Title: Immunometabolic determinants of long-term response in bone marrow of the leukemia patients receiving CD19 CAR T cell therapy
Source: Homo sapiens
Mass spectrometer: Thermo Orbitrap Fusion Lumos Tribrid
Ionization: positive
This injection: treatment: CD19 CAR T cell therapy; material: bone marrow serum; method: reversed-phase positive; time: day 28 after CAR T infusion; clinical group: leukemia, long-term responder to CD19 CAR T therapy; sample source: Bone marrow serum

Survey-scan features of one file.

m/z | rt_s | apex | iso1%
125.986 | 308 | 1.5e6 | -
162.998 | 309 | 1.6e6 | -
151.061 | 309 | 2.3e6 | 7
122.096 | 310 | 1.0e6 | -
140.982 | 310 | 2.4e6 | 10
125.986 | 310 | 1.5e6 | -
130.008 | 310 | 1.3e6 | -
485.422 | 310 | 1.3e6 | -
485.222 | 310 | 1.3e6 | -
485.623 | 310 | 1.0e6 | -
295.129 | 311 | 2.2e6 | 17
499.245 | 312 | 4.8e6 | 46
598.892 | 312 | 3.2e6 | -
599.093 | 312 | 2.8e6 | -
499.078 | 312 | 2.6e6 | 139
598.692 | 312 | 2.5e6 | 11
428.068 | 312 | 1.8e6 | -
599.293 | 312 | 1.6e6 | -
128.951 | 312 | 1.4e6 | -
130.008 | 312 | 1.3e6 | -
573.073 | 312 | 1.1e6 | -
428.211 | 312 | 1.0e6 | -
599.494 | 312 | 8.4e5 | -
573.273 | 313 | 1.5e6 | -
477.896 | 313 | 1.4e6 | 55
573.474 | 313 | 1.2e6 | -
477.728 | 313 | 1.1e6 | 111
130.966 | 313 | 8.9e5 | -
514.869 | 313 | 8.1e5 | 82
130.008 | 318 | 1.3e6 | 3
311.124 | 318 | 4.0e6 | 14
140.982 | 318 | 2.3e6 | -
125.986 | 318 | 1.6e6 | -
149.966 | 319 | 1.2e6 | -
126.136 | 319 | 1.0e6 | -
158.118 | 320 | 9.8e5 | 9
209.090 | 322 | 5.2e6 | 8
170.081 | 322 | 4.1e6 | 7
114.091 | 322 | 3.0e6 | 7
295.041 | 322 | 1.6e6 | 8
